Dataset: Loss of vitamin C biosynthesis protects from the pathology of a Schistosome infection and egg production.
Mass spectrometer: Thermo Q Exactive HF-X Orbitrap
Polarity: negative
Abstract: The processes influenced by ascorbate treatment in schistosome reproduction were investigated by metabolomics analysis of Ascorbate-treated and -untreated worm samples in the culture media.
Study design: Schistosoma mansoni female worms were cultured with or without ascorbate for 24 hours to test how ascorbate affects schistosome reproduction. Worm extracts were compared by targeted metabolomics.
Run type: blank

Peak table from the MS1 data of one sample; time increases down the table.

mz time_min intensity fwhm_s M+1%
408.907 13.86 4.8e4 24 -
76.970 13.88 1.5e5 87 -
329.925 13.88 1.4e5 88 -
165.025 13.88 1.1e5 6 -
438.899 13.88 6.3e4 23 -
71.014 13.88 5.9e4 23 -
147.030 13.90 6.6e4 43 -
165.031 13.90 6.3e4 14 -
272.895 13.90 5.7e4 41 -
239.140 13.90 4.9e4 57 -
170.833 13.92 3.5e5 66 -
180.018 13.92 2.0e5 123 -
165.057 13.92 1.9e5 20 -
194.910 13.92 1.1e5 24 -
119.038 13.92 1.1e5 10 -
127.040 13.92 5.0e4 38 -
165.058 13.94 3.7e5 37 -
140.986 13.94 7.9e4 12 -
155.037 13.94 7.7e4 15 -
214.981 13.96 6.5e5 134 -
116.934 13.96 7.8e4 8 -
124.004 13.96 5.3e4 16 -
137.004 13.98 1.8e6 8 -
99.006 13.98 8.8e5 34 -
164.980 13.98 4.3e5 29 10
165.022 13.98 2.9e5 9 -
168.836 13.98 2.3e5 66 -
165.026 13.98 8.5e4 9 -
174.041 13.98 6.1e4 118 -
265.148 13.98 5.4e4 16 -
139.938 13.98 5.2e4 24 -
135.945 14.00 7.2e5 262 -
217.003 14.00 2.7e5 48 -
154.960 14.00 2.3e5 130 -
309.171 14.00 1.3e5 120 -
179.009 14.00 6.6e4 13 -
169.087 14.00 4.9e4 46 -
94.981 14.02 1.7e6 6 -
196.970 14.02 1.9e5 127 -
191.056 14.02 5.4e4 50 -
